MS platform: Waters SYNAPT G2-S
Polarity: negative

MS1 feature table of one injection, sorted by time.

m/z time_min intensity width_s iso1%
154.062 0.70 2.6e3 13 -
179.056 0.77 6.9e4 24 -
135.030 0.77 1.8e4 24 -
161.045 0.77 7.0e3 12 -
300.038 0.77 4.0e3 12 -
101.024 0.77 3.9e3 12 -
191.020 0.85 1.2e6 20 5
111.009 0.85 6.9e5 13 4
167.021 0.85 1.5e5 13 -
173.009 0.85 7.1e4 13 6
129.019 0.85 6.2e4 17 6
254.981 0.85 1.7e4 13 -
147.030 0.85 9.1e3 17 -
130.999 0.85 8.1e3 20 -
175.025 0.85 6.9e3 13 -
205.035 0.85 5.6e3 20 -
268.996 0.85 5.4e3 8 -
113.024 0.85 2.9e3 17 -
216.909 0.91 4.2e4 17 -
188.986 0.91 7.1e3 12 -
194.927 0.91 4.1e3 17 -
218.905 0.91 3.5e3 17 -
194.960 0.91 3.1e3 12 -
243.062 0.91 2.8e3 17 -
227.997 0.99 1.4e5 20 8
310.968 0.99 2.4e4 15 -
332.951 0.99 1.3e4 20 -
347.946 0.99 8.8e3 17 11
148.040 0.99 7.9e3 17 -
430.918 0.99 6.4e3 12 -
348.924 0.99 3.5e3 17 -
421.000 0.99 3.2e3 15 -
452.901 0.99 3.2e3 20 -
562.932 0.99 2.5e3 17 -
405.027 1.05 4.8e4 12 13
427.009 1.05 1.4e4 17 16
442.005 1.05 9.6e3 17 15
435.957 1.05 5.4e3 12 -
442.983 1.05 5.1e3 17 -
448.991 1.05 3.9e3 17 -
128.035 1.10 5.1e3 20 -
387.017 1.10 4.1e3 15 -
167.035 1.10 2.3e3 12 -
222.991 1.18 5.9e4 17 -
189.040 1.18 1.5e4 13 -
218.997 1.18 1.4e4 17 10
240.051 1.18 6.0e3 17 -
302.051 1.18 6.0e3 17 -
342.043 1.18 4.9e3 17 -
176.980 1.18 4.2e3 17 -
342.942 1.18 2.6e3 28 -
320.062 1.18 2.3e3 13 -
260.023 1.24 9.6e4 17 -
282.005 1.24 2.6e4 20 11
263.022 1.24 9.1e3 21 -
214.017 1.24 8.4e3 17 -
117.019 1.24 6.8e3 12 -
190.965 1.24 6.6e3 17 -
365.134 1.24 5.8e3 17 23
379.971 1.24 3.5e3 24 -
180.067 1.24 3.4e3 17 19
418.108 1.24 2.5e3 12 -
199.006 1.24 2.5e3 12 -
192.981 1.32 3.1e4 16 -
225.062 1.32 1.4e4 16 -
197.068 1.32 1.1e4 16 -
343.065 1.32 4.0e3 28 19
232.976 1.32 2.5e3 20 -
168.029 1.32 2.4e3 28 -
234.002 1.32 2.4e3 20 -
188.986 1.38 8.2e3 16 -
328.044 1.38 6.7e3 12 32
147.066 1.38 3.8e3 25 -
198.041 1.38 2.8e3 20 -
258.043 1.38 2.7e3 16 -
365.047 1.38 2.4e3 23 27
188.002 1.46 3.7e4 15 -
324.071 1.46 3.1e4 15 15
232.028 1.46 1.4e4 15 8
161.045 1.46 5.8e3 15 -
167.034 1.46 5.5e3 15 -
444.021 1.46 2.4e3 15 -
182.046 1.52 2.8e4 12 10
197.045 1.52 2.3e4 12 -
180.052 1.52 1.8e4 12 -
138.056 1.52 1.8e4 12 -
142.051 1.52 1.0e4 16 -
144.067 1.52 7.9e3 16 -
204.981 1.52 6.3e3 16 -
108.045 1.52 2.3e3 20 -
215.103 1.57 2.4e4 15 -
319.066 1.57 1.3e4 15 -
230.049 1.57 7.5e3 15 -
163.061 1.57 7.0e3 15 -
181.037 1.65 5.7e4 13 -
177.023 1.65 4.7e4 13 -
383.118 1.65 3.4e4 12 14
219.077 1.65 5.2e3 17 -
234.991 1.65 2.4e3 17 -
283.068 1.71 8.3e3 20 -
295.984 1.71 4.1e3 12 -
138.031 1.71 3.6e3 28 -
141.019 1.71 3.0e3 17 -
382.098 1.71 2.7e3 36 -
310.115 1.71 2.5e3 20 -
161.987 1.79 3.6e5 17 -
165.041 1.79 2.3e4 20 -
270.109 1.79 9.1e3 17 -
197.045 1.79 6.5e3 13 -
359.054 1.79 6.2e3 21 -
227.997 1.85 3.4e5 17 8
357.081 1.85 4.3e4 12 17
245.114 1.85 1.0e4 20 -
220.976 1.85 9.8e3 20 -
329.086 1.85 6.4e3 34 -
379.063 1.85 5.6e3 17 -
164.035 1.85 4.8e3 20 -
168.030 1.85 3.3e3 20 -
301.055 1.85 3.1e3 20 -
294.064 1.85 2.5e3 17 -
206.997 1.93 6.7e5 20 -
195.052 1.93 1.3e5 12 -
303.071 1.93 1.3e5 12 -
274.002 1.93 3.5e4 20 -
278.070 1.93 3.4e4 12 -
148.040 1.93 3.4e4 16 9
279.098 1.93 1.9e4 16 -
249.007 1.93 1.5e4 20 -
393.102 1.93 1.3e4 16 -
232.976 1.93 1.2e4 16 -
211.083 1.93 8.5e3 12 -
153.019 1.93 5.1e3 20 -
145.062 1.93 4.4e3 20 -
277.038 1.93 4.3e3 16 -
131.035 1.93 3.0e3 16 -
393.138 1.93 2.9e3 24 -
365.107 1.93 2.4e3 12 -
246.991 1.99 2.9e5 17 -
324.071 1.99 1.9e5 12 -
233.012 1.99 7.2e4 12 -
218.996 1.99 5.7e4 17 -
203.002 1.99 3.8e4 17 -
167.035 1.99 3.6e4 12 9
343.066 1.99 2.6e4 17 -
339.066 1.99 2.2e4 29 28
125.024 1.99 2.1e4 12 -
123.045 1.99 1.8e4 17 -
227.103 1.99 1.2e4 12 -
100.004 1.99 1.2e4 21 -
379.160 1.99 8.3e3 34 -
153.055 1.99 7.5e3 17 -
401.108 1.99 4.8e3 12 -
419.190 1.99 3.3e3 33 -
283.988 1.99 2.6e3 16 -
375.128 2.05 3.4e5 16 14
361.149 2.05 1.2e5 25 15
137.024 2.05 1.1e5 16 -
216.981 2.05 1.1e5 12 -
230.996 2.05 8.5e4 12 -
204.981 2.05 7.4e4 12 -
194.046 2.05 6.0e4 12 -
258.991 2.05 2.3e4 24 -
150.056 2.05 2.0e4 16 -
337.055 2.05 1.9e4 16 -
284.124 2.05 1.9e4 16 -
363.164 2.05 1.8e4 29 15
151.040 2.05 1.3e4 24 -
399.091 2.05 1.1e4 16 -
267.097 2.05 9.3e3 21 -
291.017 2.05 5.3e3 37 -
292.085 2.05 4.6e3 16 -
415.123 2.05 4.6e3 21 -
146.025 2.05 4.2e3 25 -
180.067 2.05 3.9e3 25 -
348.147 2.05 2.8e3 24 28
345.079 2.05 2.4e3 17 -
429.102 2.05 2.2e3 16 -
188.986 2.13 1.7e6 21 -
109.030 2.13 2.3e5 17 -
303.017 2.13 1.5e5 17 -
121.030 2.13 8.5e4 25 -
403.196 2.13 5.2e4 13 -
305.033 2.13 5.0e4 17 -
300.018 2.13 4.3e4 12 -
144.045 2.13 3.9e4 21 10
181.050 2.13 2.4e4 17 -
293.015 2.13 1.6e4 16 -
415.159 2.13 1.3e4 25 21
285.145 2.13 1.2e4 17 -
137.061 2.13 7.9e3 17 -
157.051 2.13 7.5e3 13 -
417.175 2.13 6.0e3 24 22
401.143 2.13 5.3e3 41 -
128.035 2.13 4.9e3 17 -
179.034 2.13 4.3e3 29 -
162.023 2.13 4.2e3 21 -
387.128 2.13 3.9e3 17 -
143.071 2.13 3.5e3 17 -
108.022 2.13 3.2e3 29 -
313.056 2.13 2.2e3 33 -
261.007 2.19 3.4e5 21 -
193.051 2.19 7.3e4 21 -
247.028 2.19 5.5e4 22 -
230.013 2.19 4.7e4 17 -
359.133 2.19 2.6e4 42 17
158.082 2.19 2.5e4 24 -
199.097 2.19 1.6e4 17 -
211.061 2.19 1.0e4 17 -
134.037 2.19 9.2e3 22 -
213.076 2.19 6.2e3 17 -
289.038 2.19 5.7e3 25 -
149.061 2.19 4.8e3 22 -
347.116 2.19 3.9e3 12 -
333.118 2.19 3.7e3 36 -
399.127 2.19 3.5e3 21 -
229.017 2.19 3.5e3 25 -
228.087 2.19 3.0e3 13 -
172.991 2.27 5.2e5 13 -
245.012 2.27 2.7e5 13 -
369.081 2.27 2.4e4 17 -
160.040 2.27 1.2e4 24 -
357.117 2.27 1.0e4 37 21
165.055 2.27 8.6e3 17 -
409.152 2.27 5.4e3 13 -
304.085 2.27 4.9e3 17 -
385.112 2.27 2.8e3 12 -
419.154 2.27 2.6e3 37 -
209.044 2.27 2.2e3 33 -
212.002 2.33 4.7e6 17 -
275.022 2.33 4.9e5 17 8
161.024 2.33 9.8e4 21 -
371.097 2.33 3.6e4 17 14
377.144 2.33 1.8e4 17 19
139.040 2.33 1.7e4 33 -
195.066 2.33 1.3e4 25 -
135.045 2.33 5.1e3 29 -
332.117 2.33 2.5e3 25 -
178.051 2.42 2.9e6 21 8
263.103 2.42 1.3e6 12 -
145.062 2.42 3.4e5 12 -
295.129 2.42 4.5e4 25 -
327.071 2.42 3.4e4 29 -
399.164 2.42 1.4e4 20 22
383.043 2.42 1.3e4 20 -
162.056 2.42 1.2e4 25 -
210.077 2.42 9.6e3 16 -
466.133 2.42 8.3e3 37 -
128.035 2.42 7.3e3 16 -
403.159 2.42 7.2e3 45 23
412.106 2.42 7.0e3 20 -
217.108 2.42 5.6e3 36 -
306.102 2.42 5.5e3 21 -
355.101 2.42 3.4e3 29 -
393.079 2.42 3.3e3 29 -
405.211 2.42 3.2e3 21 -
383.095 2.42 2.3e3 37 -
241.107 2.42 2.2e3 29 -
287.022 2.48 6.6e5 20 -
230.996 2.48 5.6e5 17 -
241.119 2.48 1.8e5 17 10
151.040 2.48 1.3e5 17 -
373.112 2.48 6.5e4 12 15
371.133 2.48 1.4e4 17 -
395.094 2.48 9.0e3 12 -
197.081 2.48 8.3e3 25 -
335.134 2.48 8.3e3 17 -
443.190 2.48 6.1e3 37 -
445.206 2.48 5.5e3 46 20
187.007 2.48 3.7e3 17 -
347.133 2.48 3.5e3 29 -
494.164 2.48 3.3e3 20 -
153.092 2.48 2.4e3 25 -
203.001 2.53 4.9e5 16 6
123.045 2.53 2.9e4 29 -
401.179 2.53 2.9e4 20 20
250.071 2.53 1.8e4 17 -
259.118 2.53 8.9e3 20 -
305.104 2.53 8.3e3 20 -
347.169 2.53 5.1e3 33 -
570.125 2.53 4.4e3 17 -
384.074 2.53 3.5e3 16 -
368.079 2.62 5.2e4 24 -
370.059 2.62 3.5e4 20 15
193.035 2.62 2.7e4 17 -
358.053 2.62 2.1e4 29 -
403.195 2.62 1.0e4 20 -
199.097 2.62 9.3e3 17 -
215.092 2.62 9.3e3 17 -
478.169 2.62 5.3e3 13 -
455.153 2.62 4.5e3 12 -
285.134 2.62 2.6e3 34 -
405.175 2.62 2.5e3 29 -
131.035 2.62 2.5e3 20 -
201.113 2.67 8.2e4 17 -
387.164 2.67 7.3e4 13 -
175.024 2.67 2.8e4 58 7
113.024 2.67 2.5e4 17 6
343.138 2.67 1.6e4 22 -
130.087 2.67 1.0e4 17 -
341.123 2.67 9.6e3 20 -
447.221 2.67 5.1e3 29 39
213.076 2.67 4.9e3 20 -
465.196 2.67 4.5e3 25 -
225.113 2.67 2.7e3 25 -
183.102 2.67 2.5e3 20 -
230.997 2.76 2.8e5 17 -
151.040 2.76 9.6e4 17 -
345.154 2.76 8.3e4 12 -
350.087 2.76 7.7e4 17 -
333.119 2.76 8.5e3 24 -
157.087 2.76 7.6e3 20 -
349.149 2.76 6.1e3 25 -
308.116 2.76 5.6e3 17 -
421.170 2.76 4.6e3 20 -
363.128 2.76 3.5e3 20 -
107.050 2.81 6.4e5 12 -
187.097 2.81 1.1e5 12 -
187.008 2.89 6.5e6 15 -
397.148 2.95 9.3e3 29 17
246.991 2.95 6.1e3 12 -
225.076 2.95 3.0e3 24 -
195.065 2.95 2.4e3 29 -
373.113 3.01 5.6e4 12 -
359.133 3.01 2.0e4 24 18
384.074 3.01 1.0e4 12 18
227.128 3.01 4.8e3 20 -
183.103 3.01 3.4e3 20 -
375.129 3.09 8.8e4 17 15
255.135 3.09 7.6e4 15 -
401.142 3.09 4.5e4 17 -
145.062 3.09 2.0e4 17 -
397.111 3.09 1.7e4 17 -
368.079 3.09 1.3e4 20 -
199.097 3.09 6.7e3 29 -
403.195 3.09 5.7e3 17 19
287.149 3.09 3.7e3 24 -
221.079 3.09 3.3e3 17 -
427.196 3.15 6.0e4 17 21
401.180 3.15 1.6e4 17 -
403.160 3.15 1.0e4 33 20
165.056 3.15 1.0e4 17 -
429.211 3.15 8.8e3 53 29
206.082 3.15 4.5e3 17 -
431.226 3.15 3.5e3 17 -
495.183 3.15 3.0e3 24 51
455.153 3.15 2.4e3 12 -
263.103 3.15 2.4e3 36 -
171.103 3.15 2.3e3 17 -
217.108 3.23 3.4e4 17 -
212.002 3.23 1.5e4 17 -
229.017 3.23 1.5e4 28 -
219.123 3.23 1.2e4 17 -
267.134 3.23 1.0e4 20 14
366.064 3.23 9.1e3 13 -
239.090 3.23 9.0e3 20 -
357.118 3.23 6.3e3 17 -
478.170 3.23 5.3e3 17 -
489.138 3.23 5.2e3 25 -
243.123 3.23 4.9e3 24 -
178.051 3.23 3.8e3 45 21
381.117 3.23 3.3e3 17 -
349.149 3.23 3.2e3 17 -
397.150 3.23 3.1e3 24 -
181.087 3.23 2.7e3 17 -
410.102 3.23 2.6e3 24 -
443.154 3.23 2.6e3 42 -
555.242 3.23 2.5e3 25 -
443.190 3.23 2.3e3 44 -
321.154 3.29 3.9e4 13 -
341.123 3.29 5.9e3 28 -
389.142 3.29 3.4e3 17 -
445.171 3.29 3.1e3 25 32
429.136 3.29 3.0e3 20 -
233.043 3.29 3.0e3 20 -
363.166 3.37 1.0e5 12 14
439.160 3.37 4.1e4 12 22
441.174 3.37 9.5e3 15 23
285.133 3.37 3.2e3 15 -
245.049 3.43 7.5e4 20 -
459.150 3.43 3.0e4 17 -
204.067 3.43 2.6e4 12 -
384.075 3.43 7.8e3 20 -
283.119 3.43 3.2e3 28 -
325.092 3.43 3.1e3 15 -
497.188 3.43 2.2e3 17 -
273.044 3.49 1.7e4 17 -
449.202 3.49 1.3e4 12 22
323.059 3.49 9.7e3 17 -
494.166 3.49 8.4e3 25 -
453.176 3.49 5.9e3 20 -
477.175 3.49 3.3e3 12 -
471.184 3.49 2.9e3 25 33
219.064 3.57 1.6e4 17 11
411.201 3.57 9.5e3 15 -
425.180 3.57 9.2e3 17 22
385.185 3.57 9.1e3 20 -
153.092 3.57 7.1e3 17 -
407.064 3.57 6.2e3 17 -
141.092 3.57 5.4e3 20 -
385.148 3.57 4.3e3 20 29
